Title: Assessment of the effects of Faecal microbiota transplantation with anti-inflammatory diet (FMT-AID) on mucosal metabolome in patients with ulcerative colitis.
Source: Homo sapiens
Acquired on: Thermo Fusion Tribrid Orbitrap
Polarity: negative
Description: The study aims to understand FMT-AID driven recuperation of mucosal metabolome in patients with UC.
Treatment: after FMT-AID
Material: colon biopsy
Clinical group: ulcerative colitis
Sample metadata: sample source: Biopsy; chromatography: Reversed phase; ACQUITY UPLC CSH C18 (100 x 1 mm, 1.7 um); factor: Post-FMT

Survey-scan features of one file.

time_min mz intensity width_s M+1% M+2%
2.48 292.9095 1.7e4 31 - -
2.48 226.9096 1.6e4 9 - -
2.48 161.0092 1.5e4 23 - -
2.48 126.0197 1.2e4 63 - -
2.50 243.8999 4.6e4 10 - -
2.50 277.8428 3.2e4 12 - -
2.50 422.9552 2.3e4 116 - -
2.50 179.9096 2.2e4 87 - -
2.50 157.8630 2.2e4 92 - -
2.50 233.9033 2.0e4 28 - -
2.50 245.8952 1.8e4 9 - -
2.50 282.8419 1.7e4 9 - -
2.50 232.8591 1.6e4 12 - -
2.50 301.8270 1.4e4 21 - -
2.50 226.8243 1.3e4 9 - -
2.50 442.9791 1.2e4 12 - -
2.50 241.9000 1.1e4 90 - -
2.50 170.0460 1.1e4 31 - -
2.53 255.8226 2.3e5 77 - -
2.53 182.9913 1.7e5 38 - -
2.53 324.0327 1.2e5 102 - -
2.53 259.8167 6.9e4 89 - -
2.53 277.9373 3.5e4 31 - -
2.53 275.8457 3.1e4 19 - -
2.53 216.8807 2.0e4 9 - -
2.53 357.9252 2.0e4 28 - -
2.53 336.0612 1.9e4 33 - -
2.53 299.8297 1.9e4 23 - -
2.53 244.9621 1.7e4 42 - -
2.53 213.0020 1.5e4 30 - -
2.53 335.8575 1.5e4 16 - -
2.53 302.8996 1.5e4 26 - -
2.53 254.9220 1.5e4 23 - -
2.53 239.8876 1.4e4 21 - -
2.53 199.8513 1.3e4 21 - -
2.53 115.9228 1.1e4 21 - -
2.56 207.8370 1.2e5 31 - -
2.56 205.8399 1.2e5 30 - -
2.56 241.8924 6.9e4 92 - -
2.56 554.1249 4.3e4 45 - -
2.56 305.9324 4.2e4 33 - -
2.56 172.9624 3.7e4 38 - -
2.56 263.8529 3.7e4 80 - -
2.56 125.8732 3.3e4 90 - -
2.56 209.8340 3.3e4 87 - -
2.56 223.8491 3.3e4 24 - -
2.56 221.8520 2.9e4 28 - -
2.56 421.9467 2.7e4 69 - -
2.56 345.0113 2.0e4 75 - -
2.56 229.8822 1.7e4 31 - -
2.56 228.0647 1.6e4 110 - -
2.56 189.8709 1.6e4 85 - -
2.56 187.8728 1.5e4 16 - -
2.56 258.8195 1.4e4 24 - -
2.56 124.8946 1.2e4 33 - -
2.56 295.9033 1.0e4 10 - -
2.56 244.8585 1.0e4 10 - -
2.59 163.8975 1.0e5 90 - -
2.59 143.9328 7.4e4 96 - -
2.59 185.8752 3.8e4 82 - -
2.59 309.8571 2.7e4 89 - -
2.59 122.8942 2.4e4 103 - -
2.59 190.8885 2.2e4 117 - -
2.59 243.9321 2.1e4 33 - -
2.59 167.8368 1.8e4 84 - -
2.59 169.8337 1.7e4 19 - -
2.59 327.9144 1.5e4 28 - -
2.59 198.8856 1.4e4 61 - -
2.59 102.9335 1.4e4 17 - -
2.59 253.8273 1.4e4 12 - -
2.59 380.9882 1.4e4 64 - -
2.59 231.8807 1.4e4 14 - -
2.62 164.9571 9.7e4 112 - -
2.62 418.0979 4.4e4 75 - -
2.62 174.0231 4.1e4 14 - -
2.62 250.9791 2.3e4 45 - -
2.62 134.8661 2.0e4 89 - -
2.62 320.0930 1.9e4 14 - -
2.62 216.0339 1.8e4 12 - -
2.62 195.9040 1.5e4 70 - -
2.62 232.0289 1.5e4 12 - -
2.62 222.9850 1.1e4 19 - -
2.62 330.0617 1.1e4 24 - -
2.65 391.0170 7.8e4 82 - -
2.65 242.0109 4.5e4 16 - -
2.65 203.9464 2.9e4 67 - -
2.65 412.9990 2.1e4 75 - -
2.65 157.8724 1.6e4 26 - -
2.65 449.0275 1.1e4 36 - -
2.65 251.9386 1.1e4 21 - -
2.65 226.9280 1.1e4 16 - -
2.65 233.1551 1.0e4 21 - -
2.68 261.8515 8.0e4 94 - -
2.68 161.9357 6.4e4 121 - -
2.68 205.9330 2.9e4 92 - -
2.68 299.9197 2.6e4 92 - -
2.68 142.9364 2.1e4 92 - -
2.68 361.0916 1.6e4 14 - -
2.68 262.9123 1.5e4 82 - -
2.68 257.0073 1.3e4 125 - -
2.68 481.0829 1.2e4 19 - -
2.71 173.9263 1.9e5 99 - -
2.71 451.1029 3.3e4 24 - -
2.71 233.9472 2.3e4 92 - -
2.71 325.0335 2.1e4 103 - -
2.71 187.8737 1.9e4 24 - -
2.71 262.8517 1.2e4 14 - -
2.71 286.9086 1.1e4 36 - -
2.74 105.0194 1.1e5 105 - -
2.74 178.9779 4.3e4 129 - -
2.74 309.8801 2.3e4 90 - -
2.74 130.9365 2.1e4 96 - -
2.74 240.9032 1.9e4 94 - -
2.74 291.8751 1.8e4 87 - -
2.74 428.9591 1.2e4 14 - -
2.74 297.9011 1.2e4 59 - -
2.74 169.0871 1.0e4 43 - -
2.76 159.0107 3.5e4 98 - -
2.76 235.9447 1.6e4 9 - -
2.76 309.1098 1.4e4 23 - -
2.76 85.9465 1.3e4 54 - -
2.76 157.9313 1.1e4 57 - -
2.79 197.0318 1.9e5 26 - -
2.79 351.1135 6.6e4 77 17 -
2.79 227.8947 6.0e4 96 - -
2.79 146.9234 4.2e4 96 - -
2.79 264.1376 3.7e4 21 - -
2.79 420.9972 2.3e4 75 - -
2.79 174.9265 2.0e4 122 - -
2.79 162.9339 1.9e4 115 - -
2.79 448.0779 1.9e4 59 - -
2.79 137.8991 1.6e4 101 - -
2.82 162.8392 3.9e4 97 - -
2.82 194.9245 3.6e4 97 - -
2.82 490.8187 1.5e4 89 - -
2.82 254.9268 1.2e4 77 - -
2.85 129.9364 1.7e5 98 - -
2.85 223.9025 1.2e4 80 - -
2.85 154.0510 1.1e4 28 - -
2.85 235.9334 1.1e4 31 - -
2.88 185.9627 4.5e4 14 - -
2.88 232.9449 2.0e4 101 - -
2.88 213.8801 1.9e4 92 - -
2.88 116.0718 1.2e4 50 - -
2.88 171.1028 1.1e4 71 - -
2.88 127.0401 1.0e4 26 - -
2.91 171.0276 6.9e4 14 - -
2.91 664.0582 6.1e4 40 - -
2.91 247.9629 3.1e4 12 - -
2.91 317.8311 2.2e4 89 - -
2.94 159.8940 3.2e4 124 - -
2.94 194.9277 2.0e4 106 - -
2.94 711.0722 1.8e4 40 - -
2.94 677.0927 1.7e4 31 - -
2.94 345.1424 1.6e4 12 - -
2.94 327.0107 1.5e4 94 - -
2.94 226.9279 1.1e4 31 - -
2.97 199.8996 2.9e4 92 - -
2.97 315.8341 2.5e4 89 - -
2.97 285.0735 1.8e4 49 - -
2.97 157.8723 1.7e4 14 - -
2.97 67.9057 1.7e4 36 - -
3.00 404.1797 6.3e4 23 16 -
3.00 67.9051 4.2e4 38 - -
3.00 126.0309 3.8e4 474 - -
3.00 91.0049 2.9e4 66 - -
3.00 138.9876 2.0e4 99 - -
3.00 338.0673 1.5e4 38 - -
3.00 115.9225 1.4e4 9 - -
3.00 99.0452 1.0e4 26 - -
3.03 306.0772 1.9e4 43 - -
3.03 148.9188 1.7e4 90 - -
3.03 102.9335 1.6e4 21 - -
3.03 732.0460 1.6e4 30 - -
3.03 325.0660 1.2e4 31 - -
3.03 233.1551 1.1e4 19 - -
3.05 303.0841 6.5e4 50 - -
3.05 655.1107 4.7e4 42 26 -
3.05 709.1126 2.2e4 42 - -
3.05 402.0120 1.7e4 101 - -
3.05 208.9320 1.7e4 94 - -
3.05 96.9616 1.6e4 30 - -
3.05 348.0377 1.1e4 14 - -
3.08 197.9026 9.3e4 94 - -
3.08 101.9412 7.0e4 96 - -
3.08 88.9881 5.3e4 94 - -
3.08 198.9366 4.5e4 97 - -
3.08 160.8421 4.3e4 96 - -
3.08 142.9962 3.2e4 112 - -
3.08 257.9142 2.8e4 92 - -
3.08 665.0633 2.1e4 40 - -
3.08 188.8878 1.6e4 106 - -
3.08 187.8736 1.5e4 21 - -
3.08 377.8584 1.3e4 73 - -
3.08 100.9260 1.2e4 68 - -
3.08 262.8517 1.1e4 12 - -
3.08 231.8807 1.1e4 16 - -
3.08 172.8680 1.1e4 38 - -
3.08 125.0357 1.0e4 12 - -
3.11 163.9414 4.9e4 94 - -
3.11 123.9465 4.4e4 108 - -
3.11 216.9097 3.6e4 108 - -
3.11 148.9390 1.7e4 94 - -
3.11 276.0214 1.6e4 91 - -
3.11 232.0043 1.5e4 16 - -
3.11 164.8362 1.4e4 85 - -
3.11 156.9159 1.3e4 77 - -
3.14 297.0000 3.2e4 104 - -
3.14 158.8932 1.8e4 123 - -
3.14 209.9357 1.2e4 87 - -
3.14 164.8976 1.1e4 10 - -
3.14 218.9826 1.0e4 17 - -
3.17 157.0119 4.5e4 103 - -
3.17 325.8629 2.9e4 90 - -
3.17 157.8723 2.7e4 14 - -
3.17 124.8946 1.1e4 12 - -
3.17 149.0649 1.0e4 37 - -
3.20 369.0003 6.3e4 190 - -
3.20 420.8422 3.2e4 85 - -
3.20 206.9730 2.9e4 129 - -
3.20 143.9353 2.0e4 101 - -
3.23 196.8855 8.3e4 145 - -
3.23 307.8912 4.8e4 87 - -
3.23 307.8566 4.7e4 89 - -
3.23 219.0778 2.9e4 12 - -
3.23 329.8392 2.8e4 89 - -
3.23 289.8861 1.9e4 85 - -
3.23 340.9939 1.6e4 122 - -
3.23 231.8541 1.3e4 78 - -
3.23 157.0871 1.1e4 21 - -
3.26 179.9364 4.0e4 92 - -
3.26 246.8869 2.4e4 110 - -
3.26 237.0884 1.8e4 26 - -
3.26 299.8418 1.1e4 31 - -
3.26 343.9069 1.1e4 35 - -
3.26 97.9595 1.1e4 19 - -
3.26 251.8226 1.1e4 50 - -
3.29 173.0070 2.1e4 99 - -
3.29 422.0886 1.9e4 73 - -
3.29 257.9523 1.1e4 7 - -
3.29 327.8599 1.1e4 75 - -
3.29 98.9644 1.0e4 49 - -
3.31 98.9559 5.6e4 168 - -
3.31 339.9930 4.6e4 140 - -
3.34 283.9142 1.2e4 49 - -
3.34 138.0560 1.0e4 16 - -
3.37 217.8658 9.4e4 90 - -
3.37 229.8746 8.3e4 90 - -
3.37 219.8457 7.4e4 90 - -
3.37 265.8514 7.2e4 90 - -
3.37 309.8707 4.3e4 87 - -
3.37 365.8841 2.0e4 89 - -
3.37 375.8444 1.8e4 78 - -
3.37 187.8733 1.7e4 28 - -
3.37 105.9359 1.7e4 103 - -
3.37 235.9334 1.1e4 23 - -
3.40 144.0667 1.1e5 19 - -
3.40 352.8545 6.4e4 92 - -
3.40 267.8486 4.7e4 89 - -
3.40 254.9174 2.9e4 84 - -
3.40 121.9046 2.6e4 89 - -
3.40 328.9045 2.3e4 85 - -
3.40 213.8877 1.7e4 77 - -
3.40 443.8666 1.5e4 71 - -
3.40 291.8842 1.3e4 71 - -
3.40 252.9039 1.2e4 57 - -
3.43 164.9476 1.2e5 112 - -
3.43 273.0735 6.0e4 16 - -
3.43 227.0677 3.2e4 14 - -
3.43 359.8533 2.3e4 82 - -
3.43 200.8513 2.2e4 75 - -
3.43 248.9004 2.2e4 89 - -
3.43 286.0575 1.9e4 44 - -
3.43 263.0446 1.9e4 10 - -
3.43 202.8484 1.4e4 37 - -
3.43 290.0638 1.3e4 9 - -
3.43 178.9491 1.3e4 84 - -
3.43 204.9670 1.3e4 75 - -
3.46 285.9092 2.1e5 94 - -
3.46 275.8803 6.6e4 90 - -
3.46 102.9488 4.1e4 90 - -
3.46 391.9014 3.9e4 99 - -
3.46 226.9184 3.6e4 101 - -
3.46 134.8648 3.5e4 99 - -
3.46 226.9663 3.2e4 85 - -
3.46 356.8315 2.5e4 89 - -
3.46 203.9366 2.2e4 108 - -
3.46 237.9081 2.2e4 96 - -
3.46 127.8703 2.2e4 89 - -
3.46 248.9041 1.9e4 68 - -
3.46 264.8730 1.8e4 80 - -
3.46 166.9244 1.7e4 99 - -
3.46 238.9320 1.6e4 80 - -
3.46 187.8889 1.5e4 99 - -
3.46 220.9090 1.4e4 77 - -
3.46 191.9364 1.3e4 78 - -
3.46 231.8809 1.3e4 18 - -
3.46 292.9094 1.2e4 61 - -
3.46 437.9068 1.2e4 87 - -
3.46 229.8821 1.1e4 19 - -
3.46 117.9358 1.1e4 47 - -
3.49 242.9440 1.0e5 90 - -
3.49 303.9142 1.0e5 89 - -
3.49 119.9076 8.5e4 90 - -
3.49 221.8428 4.7e4 90 - -
3.49 218.8174 4.0e4 57 - -
3.49 310.9317 3.7e4 82 - -
3.49 240.8719 2.5e4 68 - -
3.49 187.9040 2.5e4 56 - -
3.49 189.9317 2.0e4 101 - -
3.49 244.8584 2.0e4 51 - -
3.49 394.8918 1.7e4 75 - -
3.49 208.8816 1.5e4 23 - -
3.49 180.9126 1.4e4 80 - -
3.49 410.0479 1.2e4 33 - -
3.49 151.0228 1.1e4 14 - -
3.49 459.8891 1.1e4 21 - -
3.49 172.9581 1.1e4 42 - -
3.52 215.8688 1.5e5 90 - -
3.52 241.8829 1.4e5 90 - -
3.52 360.9717 7.8e4 108 - -
3.52 335.8918 6.5e4 89 - -
3.52 132.8679 6.3e4 94 - -
3.52 258.9165 6.3e4 92 - -
3.52 353.8968 5.1e4 87 - -
3.52 291.8657 4.7e4 87 - -
3.52 180.8998 4.2e4 92 - -
3.52 220.8146 4.2e4 57 - -
3.52 326.9041 3.5e4 82 - -
3.52 210.8801 3.3e4 57 - -
3.52 157.8724 3.2e4 42 - -
3.52 275.9192 3.1e4 89 - -
3.52 160.8928 3.1e4 130 - -
3.52 277.8773 2.7e4 90 - -
3.52 161.8941 1.9e4 127 - -
3.52 219.8630 1.5e4 84 - -
3.52 148.8795 1.5e4 57 - -
3.52 166.9752 1.4e4 47 - -
3.52 148.9498 1.4e4 80 - -
3.52 151.0401 1.3e4 49 - -
3.52 124.8946 1.2e4 9 - -
3.52 379.8217 1.1e4 49 - -
3.55 142.9139 1.9e5 64 - -
3.55 155.8742 9.5e4 64 - -
3.55 371.9019 7.6e4 85 - -
3.55 230.8434 5.7e4 51 - -
3.55 236.9299 5.6e4 94 - -
3.55 162.8935 4.4e4 122 - -
3.55 165.8945 3.4e4 90 - -
3.55 202.9160 2.5e4 51 - -
3.55 421.8846 1.8e4 78 - -
3.55 180.8788 1.8e4 52 - -
3.55 164.8956 1.8e4 112 - -
3.55 183.9133 1.7e4 87 - -
3.55 361.8731 1.3e4 64 - -
3.55 343.8681 1.2e4 77 - -
3.55 193.8773 1.1e4 9 - -
3.58 278.8290 1.1e5 66 - -
3.58 186.9296 8.1e4 96 - -
3.58 280.8260 7.0e4 59 - -
3.58 205.9361 5.5e4 92 - -
3.58 178.8806 4.4e4 54 - -
3.58 128.9596 3.7e4 108 - -
3.58 375.8789 3.1e4 84 - -
3.58 424.8192 2.1e4 84 - -
3.58 251.8527 2.1e4 40 - -
3.58 187.8739 1.9e4 28 - -
3.58 275.9067 1.8e4 92 - -
3.58 188.9333 1.8e4 89 - -
3.58 136.8632 1.6e4 94 - -
3.58 170.8709 1.5e4 84 - -
3.58 241.8239 1.4e4 35 - -
3.58 222.8116 1.3e4 61 - -
3.58 239.8876 1.3e4 54 - -
3.58 127.0401 1.2e4 24 - -
3.58 159.8602 1.2e4 21 - -
3.58 246.8555 1.1e4 33 - -
3.61 228.8463 7.6e4 56 - -
3.61 238.8752 5.2e4 57 - -
3.61 184.9161 4.9e4 117 - -
3.61 288.8579 3.5e4 66 - -
3.61 91.0046 2.8e4 9 - -
3.61 102.0197 2.4e4 149 - -
3.61 142.9533 2.2e4 56 - -
3.61 311.8342 2.0e4 90 - -
3.61 143.9141 1.9e4 59 - -
3.61 130.9837 1.6e4 94 - -
3.61 96.9616 1.6e4 57 - -
3.61 439.8895 1.5e4 75 - -
3.61 232.9151 1.4e4 70 - -
3.61 488.8302 1.3e4 44 - -
3.61 428.9592 1.3e4 49 - -
3.61 161.9258 1.3e4 51 - -
3.61 223.8577 1.2e4 21 - -
3.61 180.0304 1.1e4 85 - -
3.61 184.9094 1.0e4 18 - -
3.64 260.9168 3.0e4 90 - -
3.64 231.8717 2.8e4 94 - -
3.64 304.0682 2.8e4 42 - -
3.64 294.9541 1.3e4 49 - -
